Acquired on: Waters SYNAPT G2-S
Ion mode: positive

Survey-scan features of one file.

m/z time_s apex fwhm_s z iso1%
505.167 694 4.4e2 92 - -
468.805 694 2.9e2 67 - -
208.111 694 2.7e2 36 - -
724.780 694 2.4e2 51 - -
498.899 694 2.4e2 108 - -
171.064 694 1.7e2 39 - -
217.081 694 1.5e2 36 - -
485.302 698 5.4e2 28 - -
249.047 698 4.0e2 200 - -
834.739 698 3.3e2 84 - -
414.212 698 2.4e2 28 - -
572.829 698 2.4e2 64 - -
493.221 698 2.1e2 83 - -
376.260 698 1.8e2 51 - -
125.107 702 1.9e3 235 - -
373.117 702 6.2e2 23 - -
357.145 702 5.7e2 44 - -
227.122 702 4.9e2 31 - -
153.102 702 4.1e2 49 - -
666.823 702 4.1e2 60 - -
354.281 702 3.5e2 23 - -
302.078 702 3.2e2 72 - -
656.793 702 2.6e2 83 - -
173.107 702 2.2e2 39 - -
329.192 702 2.2e2 39 - -
742.747 702 1.9e2 56 - -
463.865 702 1.8e2 31 - -
326.886 706 7.3e2 95 - -
152.118 706 6.7e2 47 - -
175.132 706 4.9e2 135 - -
341.267 706 4.0e2 24 - -
191.129 706 3.7e2 95 - -
389.095 706 3.7e2 28 - -
231.100 706 2.8e2 31 - -
236.164 706 2.7e2 59 - -
299.148 706 2.1e2 51 - -
661.271 706 1.9e2 36 - -
779.144 711 7.9e2 20 - -
335.127 711 5.6e2 31 - -
233.076 711 5.5e2 36 - -
371.126 711 3.7e2 28 - -
202.133 711 3.5e2 39 - -
355.150 711 3.1e2 15 - -
178.159 711 3.0e2 56 - -
329.229 711 2.4e2 80 - -
688.737 711 2.4e2 20 - -
121.076 711 1.9e2 28 - -
808.739 711 1.7e2 44 - -
779.153 714 7.9e2 15 - -
780.147 714 6.5e2 28 1 71
126.110 714 2.9e2 87 - -
203.130 714 2.8e2 91 - -
782.723 714 2.3e2 33 - -
209.126 714 1.7e2 44 - -
199.096 714 1.7e2 15 - -
733.532 714 1.6e2 35 - -
186.104 714 1.5e2 31 - -
123.092 717 1.5e3 240 - -
204.124 717 4.3e2 103 - -
167.079 717 3.3e2 123 - -
255.977 717 3.2e2 75 - -
126.078 717 2.4e2 24 - -
181.113 717 2.3e2 56 - -
177.138 717 2.2e2 83 - -
391.153 717 2.1e2 41 - -
273.094 722 2.0e3 243 - -
230.145 722 6.8e2 64 - -
429.234 722 4.9e2 33 - -
149.107 722 4.2e2 64 - -
464.860 722 3.7e2 79 - -
784.732 722 2.8e2 56 - -
188.128 722 2.5e2 47 - -
221.076 722 2.5e2 44 - -
606.778 722 2.2e2 31 - -
350.254 722 2.2e2 49 - -
714.743 722 1.9e2 21 - -
128.081 722 1.9e2 28 - -
630.786 726 3.6e2 49 - -
241.179 726 3.0e2 47 - -
824.712 726 2.6e2 52 - -
140.068 726 2.3e2 75 - -
162.111 726 2.1e2 24 - -
438.856 726 1.9e2 67 - -
247.168 730 3.5e2 56 - -
200.863 730 3.0e2 47 - -
194.130 730 2.9e2 99 - -
259.077 730 2.4e2 28 - -
504.844 730 2.3e2 52 - -
550.626 730 2.2e2 28 - -
181.095 730 2.2e2 28 - -
674.766 730 2.1e2 28 - -
206.128 730 2.0e2 44 - -
444.241 730 2.0e2 36 - -
171.063 730 1.8e2 31 - -
258.958 734 3.9e2 131 - -
195.123 734 3.7e2 60 - -
245.135 734 3.3e2 31 - -
637.243 734 3.0e2 176 - -
221.163 734 2.4e2 68 - -
130.159 734 2.3e2 28 - -
548.821 734 1.9e2 28 - -
536.798 734 1.8e2 39 - -
264.844 738 5.2e2 64 - -
193.132 738 4.4e2 116 - -
280.096 738 3.8e2 103 - -
175.124 738 3.3e2 48 - -
259.094 738 3.1e2 131 - -
377.211 738 2.7e2 39 - -
509.196 738 2.7e2 39 - -
165.048 738 2.7e2 95 - -
245.115 738 2.7e2 92 - -
452.836 738 2.5e2 28 - -
317.047 738 2.1e2 36 - -
752.783 738 2.0e2 24 - -
150.102 742 8.6e2 235 - -
264.846 742 6.3e2 44 - -
787.581 742 4.0e2 39 - -
366.240 742 3.7e2 48 - -
373.121 742 3.4e2 44 - -
740.753 742 2.9e2 52 - -
593.215 742 2.9e2 92 - -
181.134 742 2.6e2 23 - -
373.216 742 2.5e2 36 - -
208.143 742 2.2e2 23 - -
199.093 742 2.0e2 23 - -
140.083 742 1.6e2 28 - -
343.170 745 2.8e2 139 - -
229.155 745 2.3e2 36 - -
835.750 745 2.0e2 51 - -
184.889 745 1.3e2 20 - -
179.064 750 1.3e3 163 - -
231.121 750 5.3e2 72 - -
761.565 750 5.3e2 28 1 77
698.766 750 4.0e2 79 - -
305.154 750 3.7e2 48 - -
719.518 750 2.6e2 43 - -
566.886 750 2.5e2 92 - -
191.131 750 2.4e2 28 - -
290.847 750 2.4e2 23 - -
677.477 750 1.9e2 33 - -
354.284 753 6.7e2 99 - -
582.857 753 5.8e2 16 - -
259.151 753 3.3e2 39 - -
289.152 753 2.6e2 44 - -
352.896 753 2.4e2 33 - -
182.058 753 2.3e2 64 - -
164.082 753 2.3e2 60 - -
140.069 753 2.1e2 36 - -
232.171 753 1.9e2 28 - -
229.104 758 4.3e2 96 - -
274.171 758 4.2e2 41 - -
259.114 758 3.0e2 128 - -
417.115 758 2.7e2 64 - -
236.978 758 2.4e2 59 - -
430.387 758 2.3e2 52 - -
178.097 758 1.9e2 39 - -
333.094 762 1.1e3 199 - -
377.120 762 1.1e3 230 - -
233.078 762 8.6e2 87 - -
326.381 762 3.4e2 31 - -
285.202 762 3.2e2 39 - -
617.246 762 3.0e2 72 - -
162.113 762 2.4e2 52 - -
104.071 762 2.1e2 43 - -
192.911 762 1.6e2 39 - -
536.163 766 2.0e3 20 - -
111.092 766 1.1e3 72 - -
124.075 766 3.4e2 16 - -
359.201 766 3.1e2 56 - -
356.189 766 2.9e2 68 - -
189.052 766 2.7e2 41 - -
593.221 766 2.6e2 92 - -
271.151 770 8.2e2 179 - -
216.127 770 3.7e2 20 - -
499.148 770 3.5e2 28 - -
415.154 770 3.2e2 23 - -
141.102 770 2.8e2 103 - -
152.063 770 2.7e2 59 - -
180.081 770 2.4e2 28 - -
109.076 773 9.1e2 127 - -
467.203 773 8.8e2 24 - -
289.128 773 5.4e2 36 - -
398.239 773 2.7e2 33 - -
313.234 773 2.3e2 24 - -
639.256 773 2.1e2 64 - -
164.143 773 1.9e2 20 - -
299.184 773 1.9e2 20 - -
183.095 773 1.8e2 28 - -
483.178 778 1.0e3 24 - -
164.118 778 6.5e2 59 - -
499.154 778 6.2e2 23 - -
103.075 778 3.7e2 135 - -
582.853 778 3.3e2 16 - -
435.166 778 2.6e2 175 - -
165.137 778 2.3e2 39 - -
220.145 778 2.3e2 36 - -
120.081 778 2.2e2 31 - -
221.114 778 2.1e2 41 - -
289.067 781 7.4e2 116 - -
303.104 781 4.5e2 71 - -
